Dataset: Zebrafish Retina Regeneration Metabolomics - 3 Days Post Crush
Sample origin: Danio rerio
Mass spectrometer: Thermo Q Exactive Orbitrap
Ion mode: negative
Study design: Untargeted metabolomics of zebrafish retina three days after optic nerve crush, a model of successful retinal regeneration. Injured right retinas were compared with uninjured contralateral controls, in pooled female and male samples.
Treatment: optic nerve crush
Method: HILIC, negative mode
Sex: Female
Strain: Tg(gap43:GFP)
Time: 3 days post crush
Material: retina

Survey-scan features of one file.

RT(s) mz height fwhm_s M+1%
11 116.928 6.3e7 4 -
12 158.938 5.9e7 9 -
23 133.013 6.3e6 8 -
24 116.927 5.6e7 9 -
26 116.927 5.5e7 6 0
29 158.938 5.2e7 16 -
29 159.939 5.9e6 28 -
29 156.944 2.8e6 41 -
30 117.928 6.1e6 4 -
31 116.928 5.5e7 9 -
33 260.024 7.5e6 3 9
33 211.018 3.4e6 4 -
33 214.077 3.1e6 4 8
34 201.057 2.1e7 5 7
34 265.148 1.3e7 4 13
34 200.061 5.2e6 5 7
35 187.041 3.4e8 4 6
35 186.045 8.4e7 5 0
35 115.019 3.3e6 3 -
37 126.904 9.6e6 4 -
37 311.169 3.5e6 4 18
37 297.153 3.3e6 4 16
37 213.015 2.9e6 4 -
38 112.985 1.4e8 3 -
39 248.961 1.1e7 3 -
39 212.911 8.8e6 3 -
40 112.984 2.0e9 4 -
40 226.978 3.8e7 4 -
40 114.989 7.9e6 4 -
41 126.952 1.3e7 4 -
41 204.068 8.2e6 4 6
41 283.109 6.8e6 4 18
41 244.029 6.6e6 3 -
41 162.025 4.2e6 4 6
41 205.060 3.1e6 4 12
41 297.107 2.5e6 3 -
41 266.104 2.4e6 4 -
42 116.928 4.3e7 7 -
42 192.066 1.9e7 4 12
42 207.085 1.7e7 5 5
42 165.978 8.7e6 4 -
42 298.356 8.1e6 4 -
42 121.029 6.3e6 6 7
42 165.040 5.1e6 5 -
42 255.233 4.2e6 5 14
44 218.082 4.7e7 4 12
44 158.938 4.2e7 7 -
44 185.027 3.2e7 4 8
44 82.953 2.1e7 3 -
44 207.012 1.1e7 3 -
44 223.028 5.0e6 4 -
44 177.049 4.1e6 4 -
44 241.039 3.4e6 4 -
45 143.107 4.3e6 6 -
45 157.123 3.2e6 5 9
45 141.016 3.0e6 5 -
46 110.975 1.0e7 4 -
46 111.978 5.2e6 4 -
46 164.036 4.4e6 3 -
46 112.953 3.6e6 3 -
46 171.012 2.6e6 3 -
47 116.928 4.1e7 9 -
47 161.913 8.1e6 3 -
47 249.033 5.0e6 3 -
48 211.018 4.3e6 4 -
48 115.920 4.1e6 8 -
49 112.985 9.3e7 4 -
49 187.041 4.4e7 4 -
49 356.172 8.0e6 3 17
49 293.177 7.6e6 4 15
49 171.102 5.8e6 4 9
49 149.060 4.7e6 3 -
49 230.049 3.0e6 4 -
50 146.965 6.0e6 9 -
50 133.013 5.7e6 13 -
51 112.985 1.3e8 8 -
51 280.032 7.4e6 7 9
51 131.061 5.1e6 5 9
51 122.032 3.4e6 4 -
52 133.991 1.1e7 5 -
52 242.176 1.1e7 3 -
52 179.035 5.5e6 4 -
53 158.938 3.8e7 9 -
53 121.029 1.8e7 5 -
53 163.039 8.1e6 3 -
54 217.035 3.6e6 9 8
55 185.009 2.2e7 3 7
55 115.039 5.7e6 4 -
55 266.016 2.8e6 3 -
56 285.136 1.5e8 6 -
57 141.016 2.6e6 5 -
59 134.894 6.1e6 6 -
59 161.913 5.5e6 5 -
61 158.938 2.0e7 5 -
62 114.016 5.8e8 4 3
63 111.019 6.6e7 4 4
64 111.019 7.5e7 10 4
66 114.016 4.7e8 8 4
67 116.928 3.7e7 9 -
67 158.938 3.3e7 4 -
67 133.013 4.3e6 5 -
69 187.041 5.5e7 35 6
69 133.991 4.0e6 15 -
70 116.928 4.4e7 3 -
70 135.075 3.2e7 9 -
70 186.045 1.4e7 20 7
70 185.009 5.3e6 15 -
70 133.013 5.2e6 12 -
70 159.939 5.1e6 18 -
71 89.023 2.8e6 23 -
72 135.075 3.6e7 3 -
73 111.019 3.9e7 5 -
74 116.928 3.7e7 4 -
74 116.021 1.3e7 13 -
75 158.938 4.5e7 8 -
75 135.075 4.0e7 4 -
75 80.916 2.8e7 4 -
75 78.918 2.5e7 4 -
75 115.003 1.0e7 4 4
75 129.055 6.2e6 12 -
77 116.928 3.3e7 7 -
77 114.014 2.5e6 21 -
78 80.916 4.2e7 4 -
78 178.844 8.7e6 8 -
78 166.050 2.3e6 8 9
78 160.842 2.3e6 5 -
80 114.016 2.9e8 4 -
80 78.918 3.6e7 6 -
81 80.916 4.4e7 4 -
82 78.918 4.9e7 8 -
82 111.019 4.4e7 14 -
82 135.075 3.8e7 14 -
84 114.016 3.4e8 7 3
84 80.916 6.6e7 5 -
84 158.938 5.1e7 10 -
84 116.928 3.6e7 7 -
84 186.045 1.2e7 14 7
84 113.019 5.4e6 10 -
84 133.013 4.3e6 7 -
84 185.009 3.7e6 46 -
85 78.918 5.1e7 5 -
88 80.916 5.6e7 8 -
88 111.019 3.9e7 4 -
88 160.842 3.5e6 20 -
90 78.918 5.4e7 5 -
91 114.016 3.0e8 7 -
92 182.825 3.3e6 28 -
93 78.918 6.0e7 19 -
93 111.019 3.4e7 13 -
93 116.021 9.3e6 10 -
93 133.013 3.9e6 7 -
95 80.916 5.3e7 12 -
95 116.928 3.6e7 5 -
97 134.894 2.9e6 8 -
98 158.938 5.1e7 13 -
98 116.928 4.1e7 5 -
98 180.842 1.8e7 24 -
98 178.844 1.8e7 24 -
98 136.040 7.5e6 4 -
98 186.045 7.1e6 14 -
99 114.016 1.3e8 8 -
99 121.029 2.4e6 73 -
104 158.938 5.7e7 6 -
104 136.040 2.5e7 6 7
104 134.046 8.8e6 4 -
104 159.939 6.6e6 26 -
104 117.928 5.6e6 45 -
106 116.928 5.2e7 6 -
109 114.016 1.3e8 12 -
111 158.938 8.1e7 8 -
111 136.040 3.7e7 4 -
112 116.928 6.9e7 7 -
112 186.045 5.8e6 20 -
112 84.008 2.5e6 26 -
115 136.039 4.9e7 10 7
116 133.013 7.9e6 74 5
117 114.016 7.4e7 20 -
117 116.928 7.2e7 22 -
117 117.928 8.3e6 13 -
117 156.944 4.2e6 37 -
117 114.933 3.7e6 76 -
118 159.939 9.6e6 15 -
118 287.995 7.4e6 118 8
118 159.029 3.0e6 35 7
119 80.916 7.7e6 16 -
121 158.938 8.3e7 17 2
121 134.046 2.2e7 4 -
121 117.928 8.4e6 8 -
121 122.975 6.1e6 45 -
122 137.043 2.9e6 12 -
123 101.023 6.2e6 10 -
126 134.046 2.8e7 4 -
126 115.039 3.9e6 17 6
128 134.046 3.0e7 4 6
134 158.938 8.4e7 19 -
134 117.928 8.0e6 4 -
134 155.001 4.5e6 38 -
134 135.075 3.2e6 10 -
135 116.928 6.9e7 5 -
135 134.046 4.3e7 7 -
142 233.973 2.4e6 38 14
143 134.046 5.8e7 15 5
143 117.928 8.3e6 16 8
143 117.055 7.4e6 7 -
145 116.928 6.2e7 5 0
147 136.040 3.5e6 9 -
149 155.001 5.2e6 14 -
149 141.016 4.5e6 41 -
153 135.030 1.2e7 3 -
153 117.055 1.0e7 4 -
153 178.050 3.6e6 41 11
155 117.928 7.1e6 37 -
155 266.090 4.6e6 23 11
155 109.040 2.6e6 30 -
156 326.111 1.5e7 23 14
156 134.894 7.9e6 59 -
156 304.064 2.9e6 24 -
156 136.891 2.5e6 45 -
159 145.050 3.1e6 25 -
160 302.067 8.8e6 24 10
163 135.030 5.0e8 7 -
167 402.129 6.3e6 18 17
168 135.030 6.5e8 8 -
170 135.027 4.5e6 10 -
171 136.034 3.3e7 17 -
172 135.033 7.8e6 7 6
174 135.030 6.6e8 7 0
174 379.102 1.1e7 17 14
174 136.027 9.0e6 22 -
174 271.070 2.8e6 18 11
175 293.052 5.0e6 23 -
175 328.079 4.9e6 15 12
175 84.008 2.4e6 5 -
177 243.062 1.7e7 24 10
177 279.039 1.3e7 21 10
177 234.957 8.1e6 12 5
177 94.980 6.5e6 5 2
177 171.007 5.8e6 25 6
177 303.084 2.5e6 23 13
177 306.059 2.3e6 20 10
178 135.030 6.3e8 6 5
178 339.051 5.5e6 15 11
178 212.102 3.9e6 13 4
183 116.928 3.8e7 16 -
183 164.057 8.4e6 5 -
184 94.980 7.3e6 13 -
184 136.891 2.4e6 8 -
185 116.928 3.3e7 6 -
185 134.894 7.2e6 8 -
187 112.051 3.4e6 3 -
188 164.057 1.4e7 5 -
192 113.054 7.0e6 5 -
192 84.008 2.4e6 8 4
194 164.057 2.4e7 8 6
195 112.051 1.7e8 5 0
195 294.085 9.0e6 12 12
196 151.025 9.1e6 4 -
196 84.008 2.8e6 19 -
197 149.045 6.7e6 18 6
197 119.034 4.6e6 67 -
197 89.023 3.5e6 28 3
197 209.067 3.1e6 19 9
198 112.051 1.3e8 5 -
200 116.928 2.6e7 5 0
200 158.938 1.6e7 6 -
203 151.025 2.8e8 3 -
203 116.928 2.9e7 4 0
203 158.938 1.8e7 6 -
203 250.952 5.6e6 14 -
204 87.008 8.7e6 9 -
205 116.928 2.7e7 10 -
206 152.022 4.4e6 8 6
208 116.928 2.7e7 5 -
208 152.029 1.7e7 13 2
208 117.055 8.0e6 4 -
208 303.060 5.2e6 10 11
208 325.042 2.9e6 12 10
209 253.093 1.4e7 10 10
210 160.935 8.7e6 4 -
211 87.008 1.2e7 5 3
212 117.055 1.7e7 6 -
212 158.938 1.6e7 8 -
212 135.030 4.4e6 4 -
212 190.054 2.8e6 12 7
212 134.894 2.3e6 19 -
213 166.017 3.6e6 3 -
216 160.935 1.7e7 4 1
216 87.008 1.1e7 5 -
217 166.017 1.4e7 5 -
218 117.055 1.8e7 6 5
218 158.939 1.1e7 3 -
218 159.939 4.9e6 28 -
218 155.001 4.6e6 12 3
218 141.016 2.8e6 45 5
219 116.928 1.6e7 8 -
220 160.935 1.8e7 9 -
220 117.055 1.8e7 3 5
222 158.939 9.9e6 10 -
223 116.928 1.4e7 5 -
224 117.055 1.6e7 7 -
224 134.894 6.4e6 3 -
225 134.894 1.1e7 4 -
225 194.906 3.7e6 20 -
225 174.964 2.3e6 13 6
226 166.017 2.2e7 13 4
226 163.840 2.9e6 14 -
227 134.894 2.0e7 4 -
229 136.891 7.4e6 8 -
229 132.867 3.9e6 14 -
229 162.842 2.5e6 9 -
231 158.939 4.2e6 4 -
233 116.928 7.2e6 6 -
237 196.028 6.4e6 4 -
237 164.839 2.7e6 16 -
238 136.891 9.7e6 13 -
238 135.894 3.4e6 16 -
239 185.022 3.2e6 12 -
241 150.041 3.0e8 7 6
244 267.074 3.3e8 10 10
244 303.051 2.4e8 10 11
244 186.018 1.7e8 9 5
244 151.038 6.1e6 9 5
244 133.015 6.1e6 9 5
244 268.071 4.0e6 9 8
244 304.048 3.2e6 10 -
244 243.172 3.2e6 6 13
244 187.016 2.7e6 6 -
245 134.894 4.3e7 13 -
245 222.077 7.8e6 5 13
245 135.894 5.0e6 13 7
245 364.126 4.4e6 8 17
246 136.891 1.3e7 14 -
246 196.028 1.3e7 12 5
246 165.837 4.0e6 15 -
247 180.052 2.7e7 5 6
247 216.029 7.1e6 5 7
247 116.928 5.9e6 10 -
249 134.894 3.1e7 6 -
251 70.945 1.1e7 3 -
251 130.995 1.1e7 3 -
251 72.942 9.0e6 4 -
251 124.990 2.6e6 6 -
256 124.990 6.2e7 4 3
256 134.894 3.1e7 7 -
256 163.840 4.7e6 18 -
256 165.837 4.5e6 12 -
256 162.842 4.0e6 24 -
256 164.839 3.6e6 19 -
258 160.935 7.4e6 5 -
258 158.938 6.9e6 9 -
259 116.928 1.5e7 3 -
260 116.928 1.6e7 7 -
260 155.001 4.6e6 6 -
261 236.079 2.5e7 3 14
261 160.935 7.2e6 6 -
261 117.055 3.7e6 22 6
262 272.056 3.5e6 6 11
262 473.166 3.0e6 5 17
264 155.001 5.0e6 4 -
264 159.939 2.9e6 19 -
264 219.175 2.3e6 29 -
267 178.036 2.4e7 9 6
269 203.082 3.0e7 7 11
269 194.906 8.6e6 18 -
269 158.938 7.5e6 9 -
270 103.039 2.0e7 5 3
270 194.049 4.8e6 7 7
270 141.016 4.0e6 15 -
271 103.039 2.9e7 4 2
272 103.039 3.9e7 4 -
272 116.928 2.1e7 16 -
272 141.016 3.9e6 5 -
272 226.996 3.5e6 13 7
272 117.928 2.4e6 23 8
274 103.039 7.6e7 5 4
274 164.071 1.0e7 3 -
275 103.039 7.2e7 4 0
276 242.078 5.0e6 6 9
276 287.995 4.7e6 16 7
276 265.120 2.5e6 5 16
277 170.091 2.3e8 6 3
277 164.071 3.9e7 4 10
277 169.088 1.3e7 6 -
277 266.080 4.3e6 5 3
277 153.065 3.6e6 4 3
278 103.039 7.4e7 5 0
279 166.036 6.1e6 5 5
280 119.034 5.0e6 28 -
281 141.016 4.9e6 9 4
281 134.894 4.6e6 4 -
282 103.039 5.3e7 9 -
283 158.938 1.2e7 4 2
284 116.928 1.7e7 9 -
284 119.034 5.1e6 4 -
285 282.085 2.4e7 7 10
285 116.928 1.8e7 5 -
285 601.154 4.3e6 7 20
285 565.177 2.9e6 5 22
285 234.976 2.6e6 19 -
287 116.928 1.7e7 4 -
